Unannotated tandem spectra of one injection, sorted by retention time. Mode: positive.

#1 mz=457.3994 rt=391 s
178.8915 3%
184.0026 2%
196.1800 3%
206.0075 3%
216.1207 4%
241.1938 4%
258.8510 5%
265.2502 6%
282.2861 12%
285.1485 5%
292.1184 2%
305.2072 3%
328.1611 4%
334.3100 3%
337.3275 4%
344.1427 5%
354.0102 3%
354.3350 6%
356.9090 4%
380.2147 5%
380.3138 41%
381.3155 9%
397.3078 2%
398.3291 51%
399.0654 1%
399.1361 2%
399.3251 21%
401.2166 3%
401.3868 2%
417.1451 2%
418.2141 3%
418.2929 3%
440.4009 2%
457.4001 100%

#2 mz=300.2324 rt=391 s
173.1299 27%
175.1474 15%
181.1112 21%
184.1076 9%
185.1276 25%
199.1514 14%
205.1417 9%
212.2385 51%
213.0312 28%
215.1454 39%
220.1673 100%
221.1871 25%
223.0739 13%
225.1639 18%
226.1615 14%
227.1403 17%
234.1860 11%
240.2290 22%
246.1815 8%
247.1837 20%
255.2073 13%
262.2141 24%
265.1984 13%
273.1363 20%
274.2482 12%
277.8797 19%
281.0703 16%
283.2817 12%
283.9458 8%
300.2322 64%

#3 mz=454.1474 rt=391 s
223.1668 11%
243.1411 15%
253.9579 14%
261.1109 12%
276.9002 5%
278.2836 7%
279.7256 12%
279.9156 9%
281.1249 9%
282.1080 6%
294.9773 9%
299.2824 15%
300.2878 7%
305.0858 7%
329.2041 5%
334.3051 8%
336.3245 9%
337.1821 9%
354.2568 8%
362.2951 8%
363.7682 8%
370.1129 12%
380.3126 65%
389.2622 9%
393.1990 10%
394.0149 10%
398.3308 100%
411.0161 8%
417.1874 8%
419.2498 6%
435.1497 7%
438.2483 11%
439.3816 12%
451.2308 6%

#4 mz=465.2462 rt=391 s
191.1496 4%
199.1434 3%
210.1490 2%
261.1398 1%
283.1466 2%
289.1773 1%
300.0541 1%
308.9298 2%
310.1073 2%
321.1248 2%
321.9800 3%
330.1732 2%
338.0782 1%
349.0918 2%
349.2504 1%
367.2594 15%
368.2651 6%
370.0568 2%
373.8175 2%
407.3200 1%
419.1778 1%
420.4037 1%
429.0222 3%
430.0387 1%
431.0274 2%
445.2612 1%
448.0565 2%
459.5463 1%
461.3371 1%
465.2460 100%

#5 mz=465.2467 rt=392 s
196.1171 1%
243.0679 1%
254.2195 2%
257.1119 1%
267.7824 2%
275.1389 2%
277.0982 2%
292.9295 1%
297.1303 1%
308.1378 1%
309.1091 2%
313.0994 1%
331.8309 3%
335.0797 1%
338.0543 3%
345.0508 1%
349.0908 1%
350.0931 2%
354.7765 2%
367.2587 10%
368.2606 1%
378.9670 1%
384.2636 2%
387.1470 1%
401.3138 2%
412.0188 2%
414.0073 2%
417.2220 1%
429.0144 2%
429.0435 2%
448.0420 1%
465.2473 100%

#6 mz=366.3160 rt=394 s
220.0823 11%
225.1640 11%
244.9222 12%
244.9612 12%
267.2114 9%
269.1938 7%
272.2256 14%
281.0791 13%
284.2407 16%
284.2981 6%
285.2316 5%
291.0844 19%
304.7183 5%
305.1607 9%
309.1785 9%
366.3149 100%

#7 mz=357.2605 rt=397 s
185.0805 7%
198.1398 3%
225.1451 4%
232.0246 3%
276.1643 6%
280.2336 5%
299.1440 6%
312.2696 5%
313.2155 12%
316.1332 2%
333.1574 6%
355.2763 3%
357.2595 100%

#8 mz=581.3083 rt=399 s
227.2095 10%
249.2582 6%
272.9250 5%
281.0938 10%
295.1463 6%
297.2197 6%
306.1967 7%
314.8473 9%
323.1542 7%
328.1833 6%
336.2121 5%
337.1002 14%
341.9966 7%
345.2020 7%
347.8535 5%
362.1285 7%
363.0790 6%
376.0855 8%
379.1772 7%
388.2575 9%
395.1665 10%
401.0117 11%
415.1581 5%
437.1702 9%
441.2305 6%
443.0060 5%
480.1984 6%
492.2543 8%
493.0852 7%
497.1838 5%
523.2276 8%
531.2836 6%
540.2292 5%
547.0366 5%
561.2384 5%
581.3069 100%

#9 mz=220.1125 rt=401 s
178.0791 8%
192.0663 7%
193.1209 13%
200.0608 11%
203.0853 22%
204.0762 22%
205.0843 17%
217.0958 7%
218.0918 12%
220.1096 100%

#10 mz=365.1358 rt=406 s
183.1151 12%
200.0200 11%
211.9343 15%
223.1339 10%
224.2411 18%
239.1086 14%
243.1023 14%
259.1591 9%
267.8838 12%
269.0436 10%
274.1626 10%
289.1102 11%
291.1538 12%
295.9993 9%
301.2178 11%
319.0652 16%
323.1999 10%
335.1956 11%
342.1602 13%
346.0930 13%
347.1526 5%
349.1766 14%
349.2856 16%
365.1317 100%

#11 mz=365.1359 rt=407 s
181.9691 10%
185.1297 6%
189.1663 7%
235.9846 3%
236.1249 11%
245.1317 6%
246.1232 8%
255.2105 7%
284.2879 6%
301.2109 8%
313.1359 12%
317.2214 6%
347.1575 7%
365.1341 100%

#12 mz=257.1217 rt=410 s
185.0269 27%
191.0977 66%
199.9843 60%
200.9880 56%
204.0254 75%
218.9970 70%
222.9963 69%
230.9241 51%
233.0532 100%
237.0009 55%

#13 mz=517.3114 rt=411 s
189.0333 8%
209.0358 6%
211.1349 100%
212.1401 31%
222.0886 9%
224.0779 9%
229.0676 7%
229.1026 6%
229.1418 65%
236.1331 7%
251.1033 6%
251.9790 7%
269.1187 14%
287.1261 15%
295.1826 9%
312.2250 10%
321.1810 10%
339.1895 25%
340.2039 7%
346.2024 6%
346.2488 9%
353.2442 3%
397.1804 12%
398.1679 3%
412.2550 4%
413.1523 8%
429.3146 11%
437.3633 10%
439.2565 20%
479.2541 7%
480.2569 3%
495.2375 8%
499.1924 7%
500.9336 4%
500.9711 9%
515.2220 4%

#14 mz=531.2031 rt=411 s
174.1266 3%
189.0511 3%
212.1171 3%
215.1655 2%
247.1724 2%
252.1407 2%
267.0899 10%
268.1702 3%
271.0902 2%
285.1029 21%
286.1058 6%
301.0687 2%
303.1108 21%
324.2257 2%
352.2365 2%
360.1757 2%
413.1497 26%
414.1606 3%
451.3287 14%
451.3627 4%
477.2163 3%
495.2253 100%
496.2343 17%
497.2307 3%
528.4291 2%
529.3160 2%
531.2033 91%

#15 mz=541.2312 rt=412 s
249.1026 5%
276.1157 5%
280.0244 5%
282.1634 3%
285.1005 6%
297.1425 6%
303.1137 11%
304.1074 5%
311.0817 9%
318.1489 5%
320.0053 6%
331.1022 8%
352.2272 5%
357.1724 5%
358.1500 7%
369.1931 8%
377.0770 12%
385.1866 10%
389.2502 8%
407.2830 6%
413.1495 7%
414.1565 5%
441.2833 9%
448.9776 7%
478.9586 8%
479.2611 31%
480.0629 6%
480.2631 41%
481.2704 10%
483.7218 4%
495.2299 28%
496.2272 18%
531.2136 6%
532.1924 3%
538.1906 4%
541.2270 100%

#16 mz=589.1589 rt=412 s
203.0288 4%
229.1479 5%
242.1580 4%
249.0163 6%
285.0999 5%
303.1181 4%
305.1727 3%
308.9511 6%
313.0723 6%
317.1625 4%
349.2323 3%
359.2481 3%
387.9830 3%
400.8906 5%
413.1488 8%
417.0789 3%
449.2440 4%
477.2133 4%
479.2431 4%
479.5484 3%
485.1816 4%
495.2297 26%
496.2374 3%
529.2787 3%
530.2584 3%
531.2046 100%
532.2092 25%
533.2023 55%
534.2056 8%
534.3271 4%
535.2024 4%
536.2053 3%
570.4849 3%
571.1416 3%
586.2662 5%
587.2690 4%

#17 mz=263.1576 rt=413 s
176.0538 22%
207.0965 100%
207.1322 14%
208.0977 9%
209.0895 13%
234.1522 4%
236.1134 14%
261.1352 18%
263.1566 76%

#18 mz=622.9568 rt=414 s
227.2094 5%
238.1220 4%
279.1013 4%
287.1474 5%
289.1603 5%
309.1534 5%
318.9286 5%
320.1306 4%
321.1832 9%
321.2122 5%
321.2344 5%
322.1809 5%
322.9743 100%
323.2369 7%
323.9821 15%
324.9641 15%
326.9751 4%
331.1118 7%
365.1399 4%
365.3006 4%
388.2688 5%
390.8752 6%
392.9323 4%
421.1122 5%
438.0950 4%
456.8645 6%
479.2630 4%
540.0086 9%
540.6904 4%
541.0289 4%
541.2144 5%
562.2819 5%
567.2777 5%
597.7791 5%
598.5468 5%
620.1149 4%

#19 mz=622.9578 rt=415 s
211.0712 3%
212.1492 4%
225.0226 4%
227.2021 5%
235.1300 3%
261.0916 5%
291.1359 3%
307.2639 5%
316.9010 5%
321.1824 9%
322.1790 3%
322.9734 100%
323.9776 28%
324.9691 9%
337.1942 5%
339.2206 3%
369.1378 3%
380.9193 3%
384.2026 5%
411.1001 4%
414.1448 3%
415.9666 5%
418.1889 4%
434.1779 3%
445.2473 5%
448.1765 3%
480.1293 3%
507.1725 3%
521.1382 3%
522.1465 4%
523.2154 5%
527.2665 3%
559.8929 4%
568.2910 4%
569.3127 8%
591.8183 5%

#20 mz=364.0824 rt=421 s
184.9393 15%
190.0829 12%
193.0468 9%
197.0995 19%
197.1344 12%
210.0960 11%
217.0542 19%
224.1542 13%
225.0612 10%
256.9124 14%
260.0191 60%
261.0953 10%
271.0390 14%
272.0980 15%
280.0674 9%
286.0317 26%
287.0366 7%
288.0311 11%
362.2621 18%
364.0865 100%

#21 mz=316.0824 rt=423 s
198.9710 11%
217.0098 10%
217.0486 9%
227.0352 11%
240.9997 6%
254.2481 20%
260.0220 86%
262.0141 18%
299.0681 10%
300.8921 9%
304.1141 5%
305.0269 15%
316.0811 100%

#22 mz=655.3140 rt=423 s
174.8732 17%
199.1327 14%
232.0528 13%
244.1688 14%
271.1468 13%
283.1176 20%
286.1880 12%
301.1522 13%
304.1059 14%
311.1142 13%
313.1212 22%
343.6866 16%
356.2605 12%
357.2291 14%
369.1828 49%
370.1877 20%
379.1514 18%
380.2432 55%
381.2126 18%
393.0893 13%
415.1692 15%
431.1874 13%
450.0207 14%
464.1788 19%
471.7267 13%
487.1432 22%
508.8723 20%
535.0947 13%
543.1933 100%
544.1927 29%
587.1027 17%
594.3395 12%
594.4581 14%
599.2499 63%
599.8853 19%
600.2642 33%

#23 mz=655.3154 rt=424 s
215.0814 8%
227.0452 15%
231.0926 15%
239.0468 14%
245.0587 11%
255.2324 8%
257.0566 8%
280.2637 9%
283.1134 19%
301.1364 9%
303.1452 8%
313.1208 35%
314.1208 16%
319.1885 8%
331.1241 23%
333.1478 8%
354.9488 8%
365.1403 11%
369.1814 48%
370.1824 18%
371.1796 8%
375.1343 8%
377.3088 7%
381.2471 7%
393.0773 9%
487.1303 18%
491.2312 8%
512.7989 8%
525.7627 11%
543.1910 100%
544.1932 23%
599.2555 99%
600.2515 47%
601.2511 9%
606.8514 9%
655.3165 24%

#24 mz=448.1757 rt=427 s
197.0762 4%
220.1098 3%
223.1434 4%
230.0668 4%
232.0395 10%
234.0336 4%
258.0135 4%
295.1735 3%
295.9264 3%
297.1432 4%
338.9937 3%
341.1233 4%
359.1501 4%
360.1124 3%
363.1499 3%
378.1369 2%
379.2883 3%
380.2225 3%
387.0871 2%
388.1210 4%
395.1626 3%
400.1406 2%
402.3202 3%
404.1841 100%
405.1934 10%
406.1822 6%
407.1859 4%
448.1748 11%

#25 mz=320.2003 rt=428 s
171.0645 100%
179.0953 13%
180.0684 68%
181.0614 19%
197.0942 5%
220.1701 10%
225.1292 20%
226.2528 53%
228.9697 6%
229.1962 13%
229.2599 9%
245.0745 6%
272.0314 9%
276.2144 14%
287.1469 12%
287.1767 15%
318.3182 25%

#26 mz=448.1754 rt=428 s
180.0735 4%
185.0459 2%
196.0503 3%
215.1359 3%
232.0391 7%
233.1646 2%
246.0379 2%
257.1609 4%
277.2383 2%
291.0571 2%
320.0152 2%
324.3235 4%
340.1510 3%
350.1329 2%
377.1391 5%
377.1787 3%
382.2032 2%
382.3795 3%
404.1864 100%
404.3176 3%
405.1874 25%
406.1768 8%
422.1898 2%
448.1741 14%

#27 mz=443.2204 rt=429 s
175.0217 21%
184.0397 9%
210.0603 100%
212.9837 8%
227.0526 15%
228.0687 36%
229.0632 9%
231.0769 8%
232.0832 10%
248.2174 14%
269.1037 11%
272.0599 47%
273.9975 9%
275.0666 12%
308.2878 10%
315.2641 9%
318.0492 10%
324.3235 9%
331.1315 44%
332.1347 12%
334.1302 10%
340.9805 10%
357.0934 12%
359.0933 10%
362.9923 9%
378.1419 9%
379.0456 8%
382.2018 93%
384.2008 8%
387.2025 8%
392.1613 12%
394.1273 12%
397.3139 10%
398.0370 8%
441.2545 8%
441.3642 9%

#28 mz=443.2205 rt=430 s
173.0236 12%
175.0137 10%
184.0420 13%
198.0550 11%
210.0582 47%
211.0630 16%
228.0720 60%
263.1703 12%
269.1970 12%
272.0569 100%
279.8351 8%
283.1376 10%
299.2020 7%
301.2115 8%
307.3632 13%
329.2854 10%
331.1307 24%
332.1328 8%
342.2453 8%
346.0253 11%
354.2315 10%
355.2119 10%
357.2365 12%
373.1718 9%
376.2423 10%
378.0901 8%
381.3190 8%
382.2074 39%
382.3444 9%
383.2188 10%
384.2112 12%
386.2600 8%
404.1777 7%
409.3410 15%
425.3334 8%
440.3680 10%

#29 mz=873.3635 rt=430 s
404.1871 16%
405.1904 4%
448.1759 100%
449.1797 24%
450.1742 7%

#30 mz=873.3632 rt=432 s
404.1857 26%
405.1887 5%
448.1755 100%
449.1794 24%
450.1765 6%

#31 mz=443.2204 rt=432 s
183.0787 6%
184.0414 33%
185.0404 6%
191.1439 7%
198.0617 10%
210.0590 90%
211.0612 8%
212.9921 9%
226.1876 6%
228.0687 58%
229.0711 9%
234.1376 6%
254.1757 9%
256.0659 12%
272.0584 100%
274.0527 7%
286.1802 6%
290.0634 6%
298.0526 9%
311.2100 5%
313.1175 8%
323.1392 8%
339.1593 4%
362.1731 5%
374.1075 7%
377.0649 7%
382.2008 91%
383.2051 24%
384.1910 5%
385.1671 6%
410.1199 5%
411.1992 8%
411.2446 5%
415.2808 5%
420.1398 6%
430.1514 5%

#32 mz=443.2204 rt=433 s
173.1309 5%
176.0162 9%
184.0457 28%
186.0478 7%
198.0598 16%
210.0589 58%
211.1485 5%
215.0858 6%
221.0916 5%
227.0437 4%
228.0690 31%
229.0740 15%
230.0666 6%
236.1310 6%
242.1685 5%
257.0666 6%
272.0612 100%
273.0603 11%
274.0528 6%
287.1428 5%
309.0997 9%
312.1034 5%
313.1207 7%
337.2563 5%
339.1617 5%
355.1462 6%
358.1791 7%
375.1213 5%
375.1949 5%
382.2042 64%
383.2125 17%
384.1959 14%
408.2737 5%
418.1693 4%
423.0425 6%
441.2694 5%

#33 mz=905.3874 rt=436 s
290.9612 3%
311.1432 3%
325.2860 3%
343.2037 3%
382.2056 14%
385.1920 5%
394.9936 3%
395.7251 3%
404.1821 59%
405.1905 23%
406.1828 4%
429.1918 3%
431.0930 3%
448.1754 39%
449.1939 5%
450.1761 5%
451.1635 3%
464.1482 3%
476.3076 3%
480.2004 100%
481.2054 34%
482.2265 3%
498.2010 3%
553.1966 3%
560.3226 3%
563.2914 3%
570.2688 4%
577.5226 6%
594.3073 3%
603.2199 3%
604.5628 5%
677.2004 3%
873.4176 3%
878.2844 4%
892.4145 3%
898.1645 3%

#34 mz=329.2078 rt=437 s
171.0890 8%
172.0771 3%
173.1325 8%
176.1123 9%
185.1300 8%
187.1111 100%
188.1161 3%
195.1154 8%
199.1094 7%
208.1221 5%
213.1336 18%
215.1456 12%
226.1306 9%
227.1405 9%
227.1800 12%
228.1797 6%
230.9769 5%
240.2660 8%
268.2802 10%
269.1932 7%
285.1199 14%
310.3104 14%
329.2056 8%

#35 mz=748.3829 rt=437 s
321.2367 2%
404.1862 13%
405.1926 3%
448.1747 100%
449.1795 22%
450.1725 9%

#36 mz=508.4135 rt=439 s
188.8285 5%
191.0867 4%
203.1459 6%
226.1226 4%
246.1407 6%
247.2085 5%
250.1395 5%
269.1274 5%
297.1833 3%
313.1650 4%
314.1737 5%
318.9270 5%
336.2214 5%
339.1786 4%
353.2401 3%
356.0948 3%
360.2928 6%
379.2830 4%
385.1302 3%
387.2490 3%
409.3100 100%
410.3189 30%
411.3165 4%
435.1409 3%
447.1129 3%
448.1991 5%
448.2756 3%
449.1747 4%
450.1885 5%
451.1653 3%
458.2166 7%
461.2447 3%
488.2644 3%
489.0740 3%
491.3463 3%
506.4727 5%

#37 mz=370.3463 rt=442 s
175.0478 6%
176.0527 9%
187.1494 8%
201.9635 7%
204.0660 7%
205.0691 12%
206.0089 8%
207.9895 11%
215.1751 6%
223.1292 6%
239.0821 6%
271.2440 7%
286.0928 9%
288.2832 7%
289.2929 9%
313.1686 9%
317.1966 6%
324.2279 6%
327.0749 16%
328.1859 8%
336.0516 9%
348.1245 8%
353.2039 6%
366.6670 3%
368.2408 3%
368.4182 6%
370.3466 100%

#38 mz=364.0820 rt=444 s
166.0321 6%
166.9804 7%
167.9934 17%
173.0541 9%
178.0801 9%
180.0665 8%
182.0723 7%
183.0816 24%
190.1622 6%
195.1803 10%
199.0424 5%
213.0224 6%
214.0946 13%
218.0174 12%
218.1934 13%
233.1390 5%
236.2010 56%
241.0548 8%
251.1084 6%
260.0215 62%
261.0247 6%
265.0533 6%
266.1924 8%
276.1030 6%
279.2288 10%
282.9354 7%
283.2538 15%
284.2647 5%
286.0361 100%
287.0408 16%
302.1924 7%
305.2615 5%
340.3251 8%
346.2087 9%
347.2021 7%
364.0852 49%

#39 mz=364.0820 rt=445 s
166.9834 15%
167.9913 7%
171.0677 9%
178.0766 7%
181.0647 7%
197.0921 20%
198.0377 6%
199.0410 8%
199.1448 4%
211.1117 6%
214.0984 8%
218.1908 43%
219.1881 5%
223.0993 15%
236.2020 100%
237.1998 20%
260.0191 19%
261.0226 15%
262.0174 16%
273.0855 7%
279.0478 4%
283.2613 14%
284.2494 8%
284.2899 10%
286.0345 53%
287.0368 15%
288.0287 10%
303.2398 6%
305.2407 6%
306.0594 6%
306.2126 5%
312.2209 10%
325.2275 5%
340.3202 4%
341.3277 12%
364.0818 70%

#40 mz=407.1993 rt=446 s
176.0590 20%
184.0691 13%
191.1450 91%
192.1429 22%
210.1047 19%
213.0916 8%
225.0921 38%
237.0922 11%
238.0995 15%
239.1422 100%
246.0607 13%
251.1046 19%
251.1190 20%
255.1335 15%
261.1818 12%
266.2776 10%
267.0568 17%
269.0022 12%
282.1300 11%
296.2039 15%
301.0718 14%
301.2084 9%
303.1382 17%
303.2180 20%
304.1395 11%
321.2375 15%
328.1505 10%
330.1526 8%
341.1244 9%
345.1428 10%
361.2333 9%
373.2314 10%
387.2609 13%
391.0665 10%
400.1401 12%
405.3012 8%

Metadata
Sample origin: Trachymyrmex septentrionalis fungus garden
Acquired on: maXis
Method: C18 reversed phase, ESI, maXis Q-TOF
Material: fungus garden
Extract: dichloromethane/methanol
Title: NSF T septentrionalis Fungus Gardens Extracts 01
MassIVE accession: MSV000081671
